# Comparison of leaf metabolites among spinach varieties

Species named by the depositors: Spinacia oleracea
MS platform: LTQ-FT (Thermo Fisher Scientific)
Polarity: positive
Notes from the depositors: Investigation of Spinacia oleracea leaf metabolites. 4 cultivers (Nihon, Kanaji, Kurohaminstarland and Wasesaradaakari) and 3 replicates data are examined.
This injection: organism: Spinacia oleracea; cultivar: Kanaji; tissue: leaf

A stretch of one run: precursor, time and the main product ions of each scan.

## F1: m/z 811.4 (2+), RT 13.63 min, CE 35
|m/z|RelativeIntensity|
|-----|-----|
|308.3|2.3|
|666.1|14.6|
|666.9|3.3|
|671.7|2.2|
|680.2|46.8|
|680.9|17.1|
|722.7|11.8|
|723.4|7.2|
|727.7|4.0|
|736.3|11.8|
|737.0|100.0|
|737.9|5.3|
|788.3|15.8|
|789.0|7.8|
|793.6|9.4|
|994.5|3.2|
|995.5|3.2|
|1065.6|3.5|
|1066.5|6.9|
|1164.5|5.2|
|1165.5|16.8|
|1166.5|5.9|
|1221.8|2.8|
|1222.6|7.3|
|1223.5|2.5|

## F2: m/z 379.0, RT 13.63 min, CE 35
|m/z|RelativeIntensity|
|-----|-----|
|310.0|31.1|
|311.0|100.0|

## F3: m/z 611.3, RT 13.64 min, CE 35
|m/z|RelativeIntensity|
|-----|-----|
|174.4|3.9|
|192.3|2.4|
|195.2|11.3|
|196.2|7.4|
|197.2|2.4|
|224.4|2.2|
|236.2|5.5|
|237.3|4.5|
|365.3|4.9|
|366.2|9.6|
|367.2|7.7|
|368.3|7.5|
|369.2|10.2|
|370.3|6.3|
|397.2|35.0|
|398.2|65.7|
|399.3|70.0|
|436.1|6.5|
|437.0|4.3|
|438.3|10.4|
|448.2|22.9|
|449.2|61.3|
|450.2|100.0|
|566.2|3.3|
|578.5|6.6|
|579.2|36.6|
|593.4|9.2|
|594.2|2.9|

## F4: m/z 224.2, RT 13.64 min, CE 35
|m/z|RelativeIntensity|
|-----|-----|
|127.4|3.1|
|144.1|2.4|
|150.4|2.4|
|152.3|3.9|
|165.0|12.5|
|176.6|3.1|
|178.2|30.0|
|182.8|24.5|
|193.3|3.4|
|194.2|6.9|
|195.0|4.5|
|196.0|8.1|
|197.1|3.4|
|200.4|4.0|
|206.3|15.8|
|207.2|100.0|
|208.2|3.1|
|214.9|8.1|
|223.9|2.4|

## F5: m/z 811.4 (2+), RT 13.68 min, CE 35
|m/z|RelativeIntensity|
|-----|-----|
|308.3|3.3|
|666.4|17.7|
|680.1|55.1|
|681.0|19.9|
|722.9|16.6|
|723.6|3.2|
|727.8|3.6|
|728.6|3.1|
|736.8|100.0|
|737.4|33.3|
|788.5|26.1|
|793.3|5.5|
|794.0|10.4|
|802.0|2.7|
|994.4|3.2|
|995.4|2.9|
|1065.4|4.5|
|1066.5|7.9|
|1164.5|6.7|
|1165.5|16.8|
|1166.6|6.0|
|1221.5|3.1|
|1222.5|9.0|

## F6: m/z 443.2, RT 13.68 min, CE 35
|m/z|RelativeIntensity|
|-----|-----|
|281.1|100.0|

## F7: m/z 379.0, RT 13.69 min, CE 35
|m/z|RelativeIntensity|
|-----|-----|
|310.0|39.0|
|311.0|100.0|

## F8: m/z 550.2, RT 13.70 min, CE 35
|m/z|RelativeIntensity|
|-----|-----|
|200.3|2.0|
|207.1|4.5|
|228.2|3.9|
|315.7|2.0|
|344.1|27.1|
|347.1|2.6|
|417.0|2.6|
|427.0|11.6|
|431.1|2.4|
|445.1|100.0|
|514.1|30.8|
|532.1|30.6|

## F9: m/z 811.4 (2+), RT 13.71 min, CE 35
|m/z|RelativeIntensity|
|-----|-----|
|308.2|2.6|
|666.2|14.2|
|666.8|3.5|
|680.1|48.9|
|680.9|18.5|
|722.8|11.2|
|723.6|9.2|
|727.9|8.2|
|736.8|100.0|
|737.4|29.7|
|788.4|21.1|
|793.6|11.8|
|794.5|2.6|
|802.0|2.1|
|995.3|3.1|
|1065.2|2.4|
|1066.5|8.8|
|1164.5|9.4|
|1165.4|17.5|
|1166.6|6.1|
|1221.6|5.3|
|1222.6|8.2|
|1223.5|3.8|
|1359.7|2.1|

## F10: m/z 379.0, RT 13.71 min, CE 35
|m/z|RelativeIntensity|
|-----|-----|
|310.1|40.2|
|311.0|100.0|

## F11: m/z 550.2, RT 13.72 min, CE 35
|m/z|RelativeIntensity|
|-----|-----|
|200.2|2.0|
|207.1|4.6|
|228.2|6.5|
|320.1|2.3|
|344.1|30.6|
|427.1|12.3|
|431.1|3.2|
|445.1|100.0|
|514.1|31.2|
|532.2|31.2|

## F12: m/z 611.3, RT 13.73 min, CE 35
|m/z|RelativeIntensity|
|-----|-----|
|174.4|2.4|
|193.3|2.4|
|195.2|15.8|
|196.2|10.5|
|197.3|3.9|
|224.2|2.2|
|236.3|5.4|
|237.2|4.2|
|365.3|3.7|
|366.2|12.5|
|367.2|9.1|
|368.2|3.0|
|369.2|5.4|
|370.3|6.1|
|382.1|2.1|
|397.2|35.2|
|398.3|70.5|
|399.3|82.3|
|436.2|7.6|
|437.2|8.1|
|438.1|10.5|
|448.3|14.2|
|449.2|64.6|
|450.2|100.0|
|560.6|4.6|
|578.4|4.8|
|579.3|42.0|
|593.4|3.2|
